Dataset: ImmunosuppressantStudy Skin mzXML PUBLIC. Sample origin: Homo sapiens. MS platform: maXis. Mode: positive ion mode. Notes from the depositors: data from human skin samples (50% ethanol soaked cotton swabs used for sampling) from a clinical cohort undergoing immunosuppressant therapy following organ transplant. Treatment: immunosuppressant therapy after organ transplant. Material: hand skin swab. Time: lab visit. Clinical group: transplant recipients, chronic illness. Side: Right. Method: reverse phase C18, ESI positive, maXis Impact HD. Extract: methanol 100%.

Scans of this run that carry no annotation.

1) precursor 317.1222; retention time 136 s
{"productMz": [139.038,153.053,163.038,166.063,167.069,170.056,178.062,179.034,182.058,183.061,191.068,194.058,197.080,209.079],
 "RelativeIntensity": [22,22,21,23,33,20,74,33,100,26,19,76,80,44]}

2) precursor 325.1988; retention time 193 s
{"productMz": [97.026,103.055,105.070,137.054,142.060,142.997,145.105,157.055,181.049,182.045,212.999,291.035,323.181,325.198],
 "RelativeIntensity": [8,8,8,14,8,8,8,9,15,8,9,10,13,100]}

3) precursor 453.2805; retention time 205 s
{"productMz": [140.073,151.073,211.074,223.064,235.083,244.027,323.178,351.228,364.933,393.222,403.119,435.277,451.267,453.280],
 "RelativeIntensity": [15,14,9,10,9,10,10,9,9,19,11,10,34,100]}

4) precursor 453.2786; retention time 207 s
{"productMz": [137.096,181.053,198.931,282.170,286.084,320.110,378.097,393.216,434.263,435.264,437.278,451.231,451.265,453.282],
 "RelativeIntensity": [5,8,5,5,5,6,6,6,8,7,5,19,20,100]}

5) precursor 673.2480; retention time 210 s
{"productMz": [137.059,140.044,151.038,151.075,155.071,169.051,181.049,182.052,189.090,199.058,325.090,331.153,332.152,343.103],
 "RelativeIntensity": [4,2,22,3,5,2,100,7,3,7,11,3,3,3]}

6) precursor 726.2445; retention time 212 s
{"productMz": [90.021,187.110,207.077,248.097,281.097,326.195,359.176,379.266,383.145,454.130,537.293,542.146,707.220,726.243],
 "RelativeIntensity": [20,26,18,16,16,22,18,16,25,19,20,17,18,100]}

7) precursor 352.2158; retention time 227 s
{"productMz": [123.042,123.080,139.050,157.097,181.050,197.031,201.125,204.141,228.155,265.134,333.201,334.204,337.192,352.217],
 "RelativeIntensity": [6,9,6,7,7,7,7,7,7,8,45,7,6,100]}

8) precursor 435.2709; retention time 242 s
{"productMz": [79.054,151.035,181.082,210.117,223.100,263.080,319.159,336.177,361.169,377.228,378.228,433.218,433.254,435.266],
 "RelativeIntensity": [7,7,8,7,6,7,11,7,7,12,9,7,14,100]}

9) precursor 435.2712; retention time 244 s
{"productMz": [123.079,190.113,213.111,227.126,231.120,233.081,245.140,319.150,377.226,401.219,417.262,433.214,433.257,435.270],
 "RelativeIntensity": [6,6,15,11,11,6,14,11,10,7,6,9,14,100]}

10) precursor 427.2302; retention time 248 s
{"productMz": [101.057,129.072,147.079,153.096,165.054,165.130,167.104,207.137,211.092,217.142,243.136,267.116,287.121,427.227],
 "RelativeIntensity": [10,10,11,11,14,11,17,10,18,23,10,26,13,100]}

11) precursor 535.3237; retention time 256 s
{"productMz": [95.051,109.100,165.053,167.070,251.096,293.166,335.175,393.221,417.220,421.245,477.285,519.332,533.308,535.322],
 "RelativeIntensity": [11,11,10,10,13,13,11,12,11,10,12,11,24,100]}

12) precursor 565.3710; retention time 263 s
{"productMz": [87.049,95.086,213.168,223.103,265.111,267.139,285.110,302.103,353.185,363.171,387.214,563.292,563.354,565.373],
 "RelativeIntensity": [10,9,10,12,9,10,13,9,14,9,10,19,44,100]}

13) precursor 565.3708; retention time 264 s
{"productMz": [110.108,167.075,189.090,215.142,249.090,251.122,263.124,295.151,307.192,337.125,349.166,421.272,563.355,565.371],
 "RelativeIntensity": [11,9,12,10,9,12,13,9,11,9,11,9,87,100]}

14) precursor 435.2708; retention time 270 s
{"productMz": [115.056,122.061,164.082,189.087,212.131,228.968,231.124,245.134,338.180,353.077,417.258,417.308,433.252,435.270],
 "RelativeIntensity": [6,5,5,4,5,4,5,6,5,5,5,5,19,100]}

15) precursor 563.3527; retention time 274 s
{"productMz": [89.058,179.106,180.089,184.074,267.158,293.133,363.187,363.217,373.239,447.264,465.294,561.268,561.342,563.352],
 "RelativeIntensity": [12,11,10,14,28,10,11,12,11,17,15,12,37,100]}

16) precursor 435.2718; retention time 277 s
{"productMz": [109.097,125.096,169.074,227.128,229.148,245.139,283.084,296.162,319.188,324.156,399.232,417.262,433.254,435.270],
 "RelativeIntensity": [11,7,8,12,13,11,7,7,8,7,9,7,16,100]}

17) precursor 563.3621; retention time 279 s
{"productMz": [163.076,167.086,221.156,251.124,254.150,267.162,284.863,309.209,447.271,449.244,505.308,515.297,561.336,563.368],
 "RelativeIntensity": [11,9,9,10,9,10,11,9,10,9,13,10,40,100]}

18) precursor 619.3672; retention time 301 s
{"productMz": [189.112,206.972,227.124,331.961,373.966,393.971,413.983,455.983,457.979,477.988,540.005,558.015,617.361,619.374],
 "RelativeIntensity": [21,14,14,16,13,22,17,14,14,38,100,43,13,19]}

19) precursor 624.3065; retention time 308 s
{"productMz": [331.958,351.959,353.957,393.969,413.977,415.971,455.989,475.995,477.991,540.003,541.011,558.017,622.028,622.222],
 "RelativeIntensity": [4,3,2,4,5,3,4,3,7,13,6,6,100,2]}

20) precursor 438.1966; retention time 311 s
{"productMz": [91.055,105.071,123.089,131.071,163.107,208.096,210.961,231.246,233.069,238.983,247.170,303.120,435.265,438.196],
 "RelativeIntensity": [11,13,11,12,11,11,11,10,11,15,11,11,27,100]}

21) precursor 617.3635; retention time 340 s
{"productMz": [122.110,125.054,131.954,147.078,189.109,191.144,227.128,245.133,255.155,305.174,393.975,432.202,475.996,540.011],
 "RelativeIntensity": [40,46,40,41,91,43,54,41,41,60,43,44,64,100]}

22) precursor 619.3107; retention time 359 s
{"productMz": [133.098,269.936,274.932,351.961,353.955,393.969,415.975,455.978,457.977,475.992,477.992,540.006,558.018,619.312],
 "RelativeIntensity": [24,17,12,17,12,30,19,18,16,39,42,99,34,100]}

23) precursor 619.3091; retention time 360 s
{"productMz": [331.957,339.165,351.957,373.965,393.968,413.981,415.977,455.985,475.992,477.991,499.354,540.006,558.018,619.309],
 "RelativeIntensity": [19,14,17,16,24,17,19,15,44,50,18,95,37,100]}

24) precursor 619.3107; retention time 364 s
{"productMz": [287.946,349.962,351.953,352.943,393.968,395.962,413.978,455.987,475.996,477.984,540.006,558.015,559.012,619.312],
 "RelativeIntensity": [14,14,14,15,19,19,16,21,17,45,100,40,14,93]}

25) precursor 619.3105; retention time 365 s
{"productMz": [213.116,289.940,331.947,393.969,395.965,413.978,415.976,455.985,457.984,475.993,477.990,540.008,541.006,619.308],
 "RelativeIntensity": [11,14,16,36,8,14,25,13,9,35,29,76,11,100]}

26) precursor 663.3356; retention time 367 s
{"productMz": [107.084,175.150,184.087,205.079,211.054,227.128,249.150,265.196,543.396,607.377,661.344,661.382,661.457,663.340],
 "RelativeIntensity": [9,8,10,8,7,11,7,9,7,7,11,8,14,100]}

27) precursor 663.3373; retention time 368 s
{"productMz": [161.119,165.130,184.078,207.094,228.131,289.215,301.223,323.184,543.389,660.130,660.420,661.381,661.448,663.337],
 "RelativeIntensity": [9,9,7,8,8,9,7,7,13,8,7,12,61,100]}

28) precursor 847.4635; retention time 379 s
{"productMz": [125.098,171.097,184.071,185.092,227.128,235.178,245.137,247.148,313.270,591.222,592.229,659.349,751.510,847.464],
 "RelativeIntensity": [5,5,6,5,7,6,7,6,5,6,6,6,7,100]}

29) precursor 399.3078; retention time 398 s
{"productMz": [93.065,97.100,109.100,116.101,151.078,219.208,265.118,296.289,309.278,310.281,311.286,312.284,313.288,399.306],
 "RelativeIntensity": [3,3,3,3,3,3,3,5,43,20,3,3,3,100]}

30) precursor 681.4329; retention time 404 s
{"productMz": [153.089,163.147,229.168,281.912,338.217,355.270,361.244,493.333,677.477,678.407,678.480,679.335,679.481,681.436],
 "RelativeIntensity": [6,6,6,6,6,7,6,6,22,9,100,8,68,62]}
